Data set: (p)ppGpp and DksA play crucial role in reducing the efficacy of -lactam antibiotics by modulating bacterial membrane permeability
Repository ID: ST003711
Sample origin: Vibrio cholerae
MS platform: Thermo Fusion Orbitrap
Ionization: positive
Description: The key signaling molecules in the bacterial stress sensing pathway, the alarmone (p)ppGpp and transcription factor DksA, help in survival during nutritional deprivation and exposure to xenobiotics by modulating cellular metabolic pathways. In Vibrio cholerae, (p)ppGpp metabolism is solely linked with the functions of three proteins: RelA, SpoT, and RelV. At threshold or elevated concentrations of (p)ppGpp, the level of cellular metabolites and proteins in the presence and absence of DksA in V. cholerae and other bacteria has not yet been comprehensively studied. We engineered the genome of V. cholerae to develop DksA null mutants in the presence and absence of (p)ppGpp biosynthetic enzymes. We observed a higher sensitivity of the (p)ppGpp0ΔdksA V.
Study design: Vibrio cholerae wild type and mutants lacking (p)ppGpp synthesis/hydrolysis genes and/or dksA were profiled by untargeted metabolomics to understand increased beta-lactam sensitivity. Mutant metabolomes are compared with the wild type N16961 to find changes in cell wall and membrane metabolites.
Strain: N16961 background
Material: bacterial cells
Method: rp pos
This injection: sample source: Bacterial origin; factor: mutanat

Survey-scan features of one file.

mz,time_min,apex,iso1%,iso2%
214.180,8.97,3.2e4,-,-
184.058,8.97,2.9e4,-,-
183.137,8.97,2.9e4,-,-
455.131,8.97,2.4e4,-,-
217.120,8.97,1.9e4,-,-
277.105,8.97,1.4e4,-,-
154.956,8.97,1.4e4,-,-
144.138,8.97,1.4e4,-,-
199.133,8.97,1.0e4,-,-
225.148,8.97,9.5e3,-,-
183.102,8.97,8.8e3,-,-
100.112,8.97,7.4e3,-,-
241.084,8.97,6.1e3,-,-
203.081,8.97,6.1e3,-,-
149.133,8.97,5.6e3,-,-
306.243,8.97,5.0e3,-,-
441.152,9.00,4.3e4,28,-
419.170,9.00,2.6e4,-,-
275.125,9.00,1.6e4,-,-
141.091,9.00,1.4e4,-,-
442.301,9.00,1.3e4,-,-
165.091,9.00,1.2e4,-,-
186.222,9.00,1.1e4,-,-
117.989,9.00,9.3e3,-,-
118.094,9.00,8.8e3,-,-
203.086,9.00,8.2e3,-,-
134.038,9.00,7.3e3,-,-
311.256,9.00,7.1e3,-,-
335.254,9.03,2.6e4,-,-
205.988,9.03,2.5e4,-,-
187.133,9.03,1.6e4,-,-
243.099,9.03,1.4e4,-,-
189.089,9.03,1.1e4,-,-
103.978,9.03,1.1e4,-,-
265.141,9.03,8.2e3,-,-
225.089,9.03,6.7e3,-,-
479.144,9.03,5.6e3,-,-
181.987,9.03,5.6e3,-,-
203.107,9.06,3.1e4,-,-
307.115,9.06,1.7e4,-,-
